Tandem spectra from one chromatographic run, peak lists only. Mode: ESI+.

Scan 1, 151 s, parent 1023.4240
M/Z	rel_int
143.0692	1.00
144.0730	0.10
155.0692	0.06
161.0828	0.06
185.0811	0.24
203.0908	0.59
204.0967	0.12
221.1025	0.85
222.1056	0.15
279.1416	0.35
325.1109	0.07
383.1550	0.39
384.1557	0.08
441.1962	0.45
442.2014	0.07
603.2517	0.09
765.3067	0.08
823.3513	0.08

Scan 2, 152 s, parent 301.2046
M/Z	rel_int
89.0590	0.28
133.0854	0.29
177.1111	0.13
283.1744	1.00
284.1793	0.12

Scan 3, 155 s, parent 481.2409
M/Z	rel_int
110.0698	0.06
157.0617	0.04
164.1190	0.06
180.1137	0.06
181.1177	0.03
207.1147	0.04
208.1098	0.11
239.1209	0.04
248.0926	0.04
284.1266	0.04
354.1750	0.11
366.1784	0.16
382.1651	0.06
394.2066	0.04
411.1878	0.04
453.2479	0.09
479.1891	0.05
481.2400	1.00

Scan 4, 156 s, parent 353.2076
M/Z	rel_int
124.0732	0.08
140.1059	0.21
158.1179	1.00
217.0865	0.05
249.1096	0.05
291.1262	0.05
319.1190	0.07
336.1471	0.04
351.1465	0.05
351.1879	0.67
353.2061	0.46

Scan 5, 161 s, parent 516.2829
M/Z	rel_int
167.1157	0.07
182.0820	0.04
195.1126	0.58
196.1153	0.08
212.1392	1.00
213.1405	0.12

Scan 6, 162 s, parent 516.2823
M/Z	rel_int
164.0709	0.08
195.1130	0.70
196.1144	0.09
212.1387	1.00
213.1420	0.10

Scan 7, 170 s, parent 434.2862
M/Z	rel_int
89.0590	0.35
133.0853	0.40
177.1120	0.20
221.1373	0.06
415.2537	1.00
416.2574	0.23
417.2603	0.05
432.2805	0.33

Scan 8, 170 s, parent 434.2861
M/Z	rel_int
89.0590	0.38
133.0853	0.42
177.1119	0.20
221.1382	0.07
415.2539	1.00
416.2571	0.22
417.2580	0.05
432.2805	0.32

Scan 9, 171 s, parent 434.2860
M/Z	rel_int
89.0590	0.35
133.0854	0.39
177.1117	0.22
221.1379	0.07
415.2538	1.00
416.2573	0.21
432.2802	0.31

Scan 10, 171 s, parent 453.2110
M/Z	rel_int
393.2089	0.09
451.2152	1.00
453.2124	0.18

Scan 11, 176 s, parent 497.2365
M/Z	rel_int
89.0621	0.01
124.0745	0.03
125.0823	0.01
148.1148	0.01
181.0941	0.01
186.0918	0.01
198.0992	0.01
212.1268	0.02
249.0915	0.01
268.0872	0.02
273.0758	0.01
283.1166	0.01
304.1671	0.01
477.1909	0.02
483.2044	0.02
495.1791	0.02
495.2560	0.06
497.2364	1.00

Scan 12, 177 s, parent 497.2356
M/Z	rel_int
437.2393	0.07
438.2426	0.03
495.2410	0.65
497.2353	1.00

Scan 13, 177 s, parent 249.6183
M/Z	rel_int
89.0600	0.09
139.0526	0.16
145.0127	0.16
161.0648	0.34
163.0275	0.30
174.0739	0.09
183.0786	0.16
189.0460	0.22
198.0578	0.07
203.0279	0.09
205.0462	0.07
205.0908	0.35
207.0539	0.41
208.0967	0.08
219.0467	0.08
227.1041	1.00
233.0682	0.11
248.0882	0.13

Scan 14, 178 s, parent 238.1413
M/Z	rel_int
86.0756	0.08
86.0988	0.12
124.0752	0.08
126.0921	0.16
132.1013	0.11
133.0775	0.07
135.0810	0.05
150.0612	0.05
157.1307	0.05
161.1066	0.09
161.1289	0.05
184.0497	0.08
191.0224	0.06
214.0360	0.07
216.0005	0.07
216.0375	0.05
222.1346	0.09
238.1389	1.00

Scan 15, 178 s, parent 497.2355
M/Z	rel_int
437.2367	0.12
495.2410	1.00
497.2371	0.15

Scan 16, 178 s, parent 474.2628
M/Z	rel_int
89.0592	0.33
103.0376	0.09
133.0854	0.42
177.1123	0.22
221.1388	0.08
459.2797	1.00
460.2830	0.12

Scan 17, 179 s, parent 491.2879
M/Z	rel_int
87.0427	0.09
89.0584	0.15
103.0381	0.35
133.0851	0.26
147.0643	0.07
177.1135	0.14
191.0918	0.06
207.1219	0.04
221.1358	0.04
235.1173	0.11
279.1401	0.04
437.2328	0.07
473.2583	1.00
474.2624	0.22
475.2710	0.05
491.2897	0.20

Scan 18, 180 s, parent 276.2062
M/Z	rel_int
110.0771	0.06
119.0655	0.05
136.0762	0.05
151.1205	0.16
163.0514	0.06
183.0638	0.10
184.0749	0.32
187.1189	0.12
214.1331	0.05
215.1163	0.04
234.1073	0.08
235.1526	0.06
246.1513	0.04
259.1821	0.06
261.0630	0.05
261.1311	0.04
262.1449	0.05
276.2053	1.00

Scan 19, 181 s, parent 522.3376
M/Z	rel_int
89.0591	0.45
133.0853	0.43
177.1117	0.22
221.1377	0.07
265.1643	0.04
503.3065	1.00
504.3100	0.23
505.3131	0.05
520.3326	0.90
522.3384	0.06

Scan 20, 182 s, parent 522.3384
M/Z	rel_int
89.0592	0.38
133.0854	0.41
177.1120	0.22
221.1383	0.08
265.1651	0.04
503.3061	1.00
504.3099	0.23
505.3118	0.05
520.3329	0.90
522.3380	0.05

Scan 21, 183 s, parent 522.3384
M/Z	rel_int
89.0590	0.40
133.0854	0.44
177.1113	0.19
221.1382	0.06
265.1647	0.05
503.3068	1.00
504.3098	0.23
505.3109	0.05
520.3331	0.91
522.3401	0.05

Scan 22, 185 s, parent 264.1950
M/Z	rel_int
83.0866	0.05
102.0886	0.05
110.0704	0.05
124.0784	0.09
138.0740	0.07
164.1433	0.12
168.0664	0.05
185.1238	0.05
191.0960	0.06
193.0947	0.05
203.1128	0.06
204.0219	0.06
212.1025	0.06
222.0519	0.05
241.0722	0.06
246.1855	0.06
262.1239	0.06
264.1974	1.00

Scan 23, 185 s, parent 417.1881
M/Z	rel_int
135.0288	0.05
152.0563	0.56
153.0571	0.04
164.1070	0.18
191.1186	0.06
192.1020	1.00
193.1060	0.05
226.0932	0.08
273.1293	0.05
274.1222	0.10
278.1204	0.07
343.1528	0.43
344.1558	0.07
415.2099	0.06
417.1888	0.59

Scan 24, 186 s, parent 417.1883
M/Z	rel_int
124.0746	0.11
133.0868	0.06
152.0578	0.31
164.0728	0.07
164.1055	0.16
192.1024	1.00
193.1051	0.09
204.0850	0.05
226.0942	0.05
255.1134	0.06
261.0913	0.08
273.1230	0.30
274.1288	0.14
278.1191	0.06
343.1533	0.36
344.1559	0.12
415.2102	0.06
417.1859	0.37

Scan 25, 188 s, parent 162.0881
M/Z	rel_int
117.0662	0.05
133.0761	0.23
136.0715	0.04
139.0582	0.09
162.0890	1.00

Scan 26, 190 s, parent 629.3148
M/Z	rel_int
124.0769	0.01
182.0858	0.01
186.1230	0.02
213.1131	0.01
264.1606	0.01
307.1282	0.01
307.1692	0.01
308.1655	0.01
326.1804	0.01
389.1839	0.01
393.2040	0.01
401.2279	0.01
485.1452	0.01
503.2415	0.01
526.3544	0.01
627.2869	0.01
627.3270	0.02
629.3145	1.00

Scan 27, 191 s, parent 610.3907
M/Z	rel_int
89.0589	0.21
133.0853	0.21
177.1120	0.09
591.3591	0.45
592.3624	0.13
608.3861	1.00
610.3906	0.07

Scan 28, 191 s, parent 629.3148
M/Z	rel_int
569.3160	0.12
627.3212	0.93
629.3149	1.00

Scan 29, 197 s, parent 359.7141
M/Z	rel_int
89.0589	1.00
131.0677	0.09
133.0838	0.51
134.0898	0.08
144.0767	0.17
161.0627	0.07
166.0903	0.72
177.1111	0.28
188.1025	0.32
210.1154	0.24
221.1398	0.14
232.1293	0.14
254.1421	0.15
277.0964	0.10
340.7077	0.10
351.2007	0.43
351.7007	0.13
352.2047	0.07

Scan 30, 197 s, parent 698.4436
M/Z	rel_int
87.0432	0.04
89.0591	0.25
133.0854	0.27
177.1122	0.09
679.4134	0.25
680.4154	0.09
696.4374	1.00
698.4443	0.10

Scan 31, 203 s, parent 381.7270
M/Z	rel_int
87.0458	0.17
89.0591	0.95
102.0678	0.22
133.0867	1.00
144.0768	0.72
155.0961	0.22
166.0900	0.58
177.1130	0.57
188.1019	0.81
210.1190	0.21
221.1359	0.25
232.1327	0.18
254.1438	0.25
362.2071	0.17
362.7397	0.19
371.2359	0.16
373.2092	0.64
380.2037	0.26

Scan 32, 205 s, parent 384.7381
M/Z	rel_int
80.0537	0.09
89.0591	1.00
90.0632	0.05
102.0665	0.16
111.0720	0.04
124.0805	0.15
133.0848	0.89
134.0882	0.05
142.0898	0.05
146.0923	0.05
155.0988	0.33
175.0952	0.07
177.1115	0.38
199.1233	0.06
221.1378	0.12

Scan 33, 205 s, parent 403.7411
M/Z	rel_int
89.0594	1.00
133.0852	0.90
144.0778	0.26
155.0974	0.19
166.0899	0.35
177.1105	0.44
178.1149	0.11
188.1019	0.37
199.1261	0.17
210.1176	0.30
221.1391	0.23
232.1291	0.27
265.1605	0.10
384.2369	0.30
384.7393	0.22
392.7569	0.11
395.2278	0.43
395.7277	0.17

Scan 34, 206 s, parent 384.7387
M/Z	rel_int
80.0544	0.09
87.0429	0.09
89.0595	1.00
102.0674	0.16
124.0787	0.13
133.0849	0.77
146.0942	0.11
155.0990	0.31
175.0949	0.05
177.1113	0.32
221.1391	0.08
340.2109	0.04

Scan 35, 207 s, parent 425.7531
M/Z	rel_int
80.0535	0.12
89.0593	1.00
133.0849	1.00
144.0746	0.19
166.0906	0.24
177.1111	0.40
188.1042	0.26
210.1152	0.17
221.1359	0.14
232.1306	0.19
254.1425	0.14
265.1599	0.09
406.2484	0.13
406.7556	0.16
414.7651	0.13
415.2622	0.09
417.2416	0.41
417.7443	0.17

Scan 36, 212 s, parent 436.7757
M/Z	rel_int
80.0536	0.13
87.0428	0.11
89.0585	1.00
124.0805	0.18
131.0685	0.06
133.0853	0.86
155.0977	0.28
166.0891	0.16
175.0979	0.06
177.1120	0.63
199.1236	0.20
210.1131	0.12
221.1393	0.26
222.1420	0.09
265.1638	0.14
310.1349	0.09
428.2625	0.10
435.2234	0.06

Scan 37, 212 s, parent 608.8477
M/Z	rel_int
87.0405	0.13
89.0592	0.41
133.0854	0.56
177.1112	0.24
250.1453	0.16
287.1507	0.22
343.1695	0.34
393.2100	0.21
589.3007	0.14
589.3442	0.29
597.8554	0.28
598.3558	0.30
598.8697	0.13
600.3329	1.00
600.8398	0.79
601.3432	0.28
606.3707	0.13
607.3185	0.64

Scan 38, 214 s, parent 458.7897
M/Z	rel_int
89.0585	0.92
102.0675	0.21
103.0377	0.14
115.0720	0.11
124.0802	0.20
133.0854	1.00
134.0915	0.10
144.0774	0.17
155.1005	0.27
166.0882	0.12
177.1111	0.48
188.1033	0.10
199.1255	0.16
221.1382	0.39
243.1546	0.17
265.1682	0.15
303.1340	0.29
457.2425	0.11

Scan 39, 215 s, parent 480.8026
M/Z	rel_int
80.0529	0.12
87.0428	0.12
89.0590	0.65
133.0847	1.00
134.0895	0.08
144.0735	0.09
155.1001	0.16
166.0911	0.13
177.1108	0.64
188.1021	0.07
199.1240	0.17
221.1376	0.29
232.1316	0.09
243.1518	0.11
265.1714	0.11
341.1495	0.08
472.2849	0.08
479.2502	0.13

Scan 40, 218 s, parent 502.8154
M/Z	rel_int
89.0584	0.93
124.0804	0.07
131.0682	0.06
133.0851	1.00
134.0880	0.08
144.0784	0.10
155.0994	0.15
166.0901	0.27
175.0948	0.06
177.1127	0.51
188.1047	0.16
199.1243	0.13
210.1168	0.08
221.1380	0.39
243.1510	0.12
265.1662	0.15
501.2617	0.28
502.8162	0.12

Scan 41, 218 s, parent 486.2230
M/Z	rel_int
89.0575	0.13
124.0736	0.05
133.0844	0.13
138.0900	0.20
168.0646	0.13
177.1149	0.05
182.0801	0.13
244.0955	0.05
289.1135	0.06
345.1443	0.38
346.1460	0.07
349.1394	1.00
350.1448	0.19
486.2240	0.18

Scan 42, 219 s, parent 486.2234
M/Z	rel_int
133.0862	0.06
138.0895	0.16
168.0676	0.09
182.0824	0.12
289.1182	0.07
345.1461	0.28
346.1474	0.10
349.1394	1.00
350.1422	0.11
483.2526	0.04
486.2228	0.25

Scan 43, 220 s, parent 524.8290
M/Z	rel_int
89.0586	0.88
133.0849	1.00
155.0998	0.24
166.0892	0.25
177.1120	0.54
188.1025	0.12
199.1254	0.28
210.1163	0.18
221.1400	0.51
232.1319	0.15
243.1531	0.25
254.1439	0.12
353.2181	0.11
433.1573	0.14
450.1905	0.26
516.3153	0.15
516.8162	0.12
523.2726	0.42

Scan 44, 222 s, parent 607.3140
M/Z	rel_int
180.1017	0.25
299.1379	0.17
303.1745	0.14
331.1620	0.10
343.1647	0.11
358.1518	0.37
359.1623	1.00
360.1637	0.27
465.2284	0.17
466.2352	0.22
467.2389	0.12
468.2479	0.10
482.2277	0.24
483.2339	0.33
589.3046	0.16
590.3073	0.10
591.3151	0.18
607.3160	0.60

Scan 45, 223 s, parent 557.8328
M/Z	rel_int
89.0589	0.59
133.0852	1.00
177.1131	0.71
188.1035	0.33
210.1176	0.27
221.1361	0.14
232.1295	0.11
243.1539	0.13
254.1420	0.12
276.1552	0.11
298.1647	0.14
538.8289	0.15
546.8447	0.31
547.3347	0.19
549.3223	0.50
549.8192	0.23
555.3528	0.23
557.8342	0.35

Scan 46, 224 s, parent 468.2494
M/Z	rel_int
89.0597	0.03
211.1234	0.05
212.1270	0.03
269.1289	0.05
271.1439	0.08
285.1601	0.16
286.1629	0.03
329.1465	0.03
343.1636	0.09
344.1727	0.66
345.1775	0.15
468.2497	1.00

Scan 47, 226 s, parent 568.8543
M/Z	rel_int
80.0525	0.19
87.0436	0.14
89.0584	0.98
131.0682	0.18
133.0853	1.00
166.0907	0.31
177.1126	0.94
199.1253	0.22
221.1382	0.48
232.1313	0.24
243.1550	0.16
257.1259	0.13
265.1615	0.38
303.1311	0.15
485.2944	0.14
566.3792	0.21
567.2974	0.30
568.8536	0.24

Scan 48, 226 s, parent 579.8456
M/Z	rel_int
80.0543	0.19
87.0437	0.14
89.0585	0.71
103.0361	0.17
124.0790	0.11
133.0854	1.00
144.0790	0.11
147.0667	0.10
155.0962	0.12
177.1122	0.89
199.1270	0.16
221.1378	0.36
571.3345	0.21
571.8339	0.10
577.3441	0.12
577.3634	0.12
577.8687	0.12
579.8442	0.26

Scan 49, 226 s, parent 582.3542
M/Z	rel_int
80.0547	0.12
87.0429	0.11
89.0596	1.00
124.0800	0.13
133.0853	0.99
155.1006	0.11
177.1120	0.64
199.1261	0.21
221.1392	0.38
243.1521	0.13
265.1634	0.17
309.1861	0.08
571.3345	0.08
571.8403	0.09
579.3092	0.09
579.3495	0.11
579.8497	0.09
580.3419	0.17

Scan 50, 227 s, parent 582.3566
M/Z	rel_int
89.0584	0.71
102.0683	0.11
117.0900	0.11
124.0789	0.14
131.0692	0.17
133.0865	1.00
146.0945	0.13
155.0996	0.11
177.1123	0.66
199.1255	0.14
215.1403	0.12
221.1348	0.27
243.1517	0.22
265.1642	0.13
455.2305	0.15
563.2650	0.11
579.3457	0.21
580.3605	0.16

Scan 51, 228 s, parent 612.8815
M/Z	rel_int
89.0584	0.65
124.0741	0.12
133.0842	1.00
166.0879	0.11
177.1122	0.28
180.1026	0.35
221.1388	0.37
243.1461	0.11
265.1685	0.14
303.1673	0.12
304.1746	0.13
466.2323	0.12
467.2419	0.15
468.2421	0.12
609.3394	0.22
610.3126	0.17
611.3280	0.55
612.8766	0.16

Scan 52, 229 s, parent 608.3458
M/Z	rel_int
89.0595	0.20
133.0848	0.17
138.0931	0.11
180.1011	1.00
181.0991	0.33
301.1516	0.13
303.1705	0.71
304.1740	0.12
306.1819	0.46
331.1699	0.11
344.1450	0.12
359.1602	0.68
465.2239	0.11
466.2357	0.11
482.2283	0.13
483.2339	0.12
589.3083	0.12
608.3383	0.41

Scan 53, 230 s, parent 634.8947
M/Z	rel_int
87.0418	0.10
89.0592	0.76
124.0777	0.15
133.0834	0.53
134.0937	0.09
177.1119	0.55
188.1035	0.17
221.1366	0.16
243.1527	0.14
254.1492	0.09
265.1667	0.14
283.1719	0.13
303.1359	0.09
303.1668	0.09
345.1450	1.00
633.3248	0.13
633.3428	0.13
634.8923	0.11

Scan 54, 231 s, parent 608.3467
M/Z	rel_int
133.0848	0.09
138.0919	0.07
180.1015	1.00
181.0988	0.24
301.1558	0.07
303.1707	0.65
304.1710	0.12
306.1814	0.34
307.1831	0.09
315.1327	0.08
358.1561	0.17
359.1615	0.26
360.1649	0.07
466.2339	0.07
482.2321	0.08
605.2949	0.09
606.2982	0.07
608.3376	0.34

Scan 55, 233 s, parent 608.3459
M/Z	rel_int
124.0752	0.07
138.0895	0.05
169.0966	0.06
180.1019	1.00
181.1002	0.31
182.1010	0.07
301.1539	0.04
303.1705	0.55
304.1762	0.15
306.1813	0.39
307.1821	0.08
358.1472	0.05
359.1614	0.12
365.1481	0.06
483.2354	0.05
605.2927	0.04
605.3180	0.04
608.3419	0.29

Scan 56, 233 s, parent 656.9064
M/Z	rel_int
89.0591	0.59
124.0724	0.22
133.0839	0.23
177.1110	0.39
180.0984	0.19
301.1535	0.25
303.1429	0.18
303.1682	0.21
345.1438	0.88
346.1477	0.26
429.1635	0.41
447.1783	0.31
530.2114	0.19
534.2378	0.27
636.3090	0.17
637.2849	0.20
639.3047	0.69
655.2977	1.00

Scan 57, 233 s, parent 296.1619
M/Z	rel_int
110.0600	0.06
124.0744	1.00
125.0825	0.59
126.0883	0.16
136.0764	0.06
164.0692	0.09
196.0988	0.05
196.1336	0.11
197.1104	0.06
211.1217	0.23
212.1301	0.07
225.1386	0.15
266.1507	0.09
271.1338	0.05
283.1448	0.06
285.1617	0.14
287.1590	0.07
296.1642	0.67

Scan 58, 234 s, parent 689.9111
M/Z	rel_int
89.0584	0.60
124.0771	0.20
133.0850	1.00
177.1133	0.92
192.1051	0.17
261.1370	0.21
262.1222	0.21
343.1627	0.20
344.1721	0.23
345.1549	0.27
463.1657	0.17
481.2286	0.16
591.3181	0.27
678.9211	0.53
681.8960	0.28
687.4314	0.89
687.9318	0.48
689.9115	0.91

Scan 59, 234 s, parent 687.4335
M/Z	rel_int
89.0585	0.74
117.0892	0.19
124.0735	0.16
133.0863	1.00
166.0869	0.18
177.1105	0.51
188.1075	0.23
301.1176	0.16
317.1512	0.16
343.1676	0.30
345.1454	0.16
445.1562	0.38
463.1698	0.20
678.9257	0.42
679.4214	0.18
679.9276	0.25
681.4008	0.39
687.4374	0.72

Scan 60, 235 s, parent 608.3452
M/Z	rel_int
124.0738	0.12
138.0914	0.07
169.0962	0.07
180.1006	1.00
181.1002	0.37
303.1692	0.49
304.1722	0.09
306.1809	0.28
307.1858	0.05
315.1354	0.05
343.1664	0.07
359.1604	0.08
365.1504	0.07
605.2965	0.09
608.3416	0.24

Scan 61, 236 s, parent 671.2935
M/Z	rel_int
124.0739	0.38
306.1028	0.13
324.1111	0.27
427.1544	0.37
445.1622	1.00
446.1662	0.17
447.1707	0.17
514.2202	0.14
535.2541	0.31
536.2603	0.22
575.2521	0.13
593.2635	0.31
653.2861	0.63
654.2908	0.29
655.2944	0.30
656.3138	0.15
657.3086	0.14
671.2994	0.39

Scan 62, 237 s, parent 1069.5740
M/Z	rel_int
343.1664	0.63
344.1698	0.17
466.2370	0.04
467.2372	0.06
468.2462	0.05
591.3177	1.00
592.3209	0.41
593.3318	0.21
594.3329	0.05

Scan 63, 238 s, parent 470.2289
M/Z	rel_int
180.1039	0.06
345.1438	1.00
346.1480	0.19
347.1064	0.07
470.2293	0.38

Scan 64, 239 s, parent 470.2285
M/Z	rel_int
180.0490	0.05
329.0991	0.04
345.1455	0.37
346.1510	0.08
347.1056	1.00
348.1081	0.13
470.2289	0.13

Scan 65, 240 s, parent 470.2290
M/Z	rel_int
317.1476	0.05
345.1445	1.00
346.1478	0.20
347.1060	0.66
347.1470	0.04
348.1051	0.08
470.2275	0.30

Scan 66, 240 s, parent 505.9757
M/Z	rel_int
80.0548	0.23
89.0588	1.00
102.0686	0.13
124.0794	0.44
133.0853	0.99
144.0752	0.15
155.0979	0.35
177.1106	0.76
199.1239	0.23
213.1258	0.10
217.1164	0.10
221.1366	0.34
222.1403	0.09
303.1703	0.12
307.1434	0.16
355.2707	0.15
453.2290	0.11
503.3006	0.11

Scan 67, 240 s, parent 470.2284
M/Z	rel_int
345.1443	1.00
346.1484	0.20
347.1063	0.63
348.1093	0.09
453.2297	0.05
470.2294	0.35

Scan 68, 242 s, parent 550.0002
M/Z	rel_int
87.0427	0.12
89.0583	0.91
90.0612	0.10
102.0670	0.28
124.0815	0.35
131.0707	0.18
133.0853	1.00
144.0746	0.10
146.0924	0.17
155.0984	0.36
166.0924	0.17
177.1136	0.50
188.1052	0.26
199.1235	0.48
221.1395	0.28
243.1499	0.13
265.1641	0.11
548.3392	0.09

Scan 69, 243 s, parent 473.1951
M/Z	rel_int
329.0945	0.05
345.1441	0.13
347.1056	1.00
348.1090	0.18
349.1022	0.05
355.2608	0.05
453.2292	0.08
471.2287	0.05

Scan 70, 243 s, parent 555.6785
M/Z	rel_int
80.0534	0.27
87.0453	0.37
89.0576	0.83
102.0689	0.23
124.0791	0.49
133.0860	1.00
155.0998	0.58
166.0898	0.30
175.0907	0.21
177.1096	0.82
188.1019	0.24
199.1256	0.35
206.0783	0.26
210.1172	0.33
221.1348	0.53
223.1053	0.21
291.1410	0.22
301.1552	0.20

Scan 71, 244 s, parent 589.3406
M/Z	rel_int
164.0704	0.05
216.1006	0.16
299.1727	0.04
301.1907	0.07
343.1651	1.00
344.1697	0.23
465.2624	0.10
466.2490	0.06
586.9932	0.04
589.3365	0.19

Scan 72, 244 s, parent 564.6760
M/Z	rel_int
80.0544	0.14
87.0427	0.15
89.0585	1.00
102.0678	0.15
124.0818	0.31
131.0671	0.19
133.0851	0.81
144.0770	0.16
146.0950	0.17
155.0979	0.23
177.1115	0.71
178.1132	0.16
199.1250	0.43
221.1401	0.56
243.1535	0.38
303.1361	0.18
561.3021	0.14
561.3444	0.18

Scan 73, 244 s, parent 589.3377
M/Z	rel_int
89.0599	0.04
133.0862	0.04
216.1022	0.25
299.1726	0.04
301.1911	0.07
343.1653	1.00
344.1677	0.20
465.2613	0.19
466.2360	0.06
466.2676	0.05
467.2396	0.05
589.3367	0.21

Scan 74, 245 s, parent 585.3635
M/Z	rel_int
89.0583	0.35
133.0853	0.39
155.0981	0.16
177.1118	0.24
199.1270	0.16
216.1021	1.00
221.1361	0.17
243.1579	0.14
285.1273	0.13
301.1888	0.38
343.1603	0.20
346.1897	0.21
397.2421	0.15
459.2197	0.22
464.2224	0.16
465.2180	0.23
465.2574	0.86
583.2968	0.18

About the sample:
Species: Homo sapiens
Acquired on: maXis impact HD
Study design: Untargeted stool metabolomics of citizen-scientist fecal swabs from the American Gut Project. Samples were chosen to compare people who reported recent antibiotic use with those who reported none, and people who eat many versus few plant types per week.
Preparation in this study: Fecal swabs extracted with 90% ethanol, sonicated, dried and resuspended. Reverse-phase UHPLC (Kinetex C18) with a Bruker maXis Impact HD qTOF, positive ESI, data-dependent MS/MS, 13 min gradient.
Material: stool (fecal swab)
Method: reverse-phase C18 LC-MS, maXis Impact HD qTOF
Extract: 90% ethanol-water
Project: American Gut Phase 1 - Metabolomics
MassIVE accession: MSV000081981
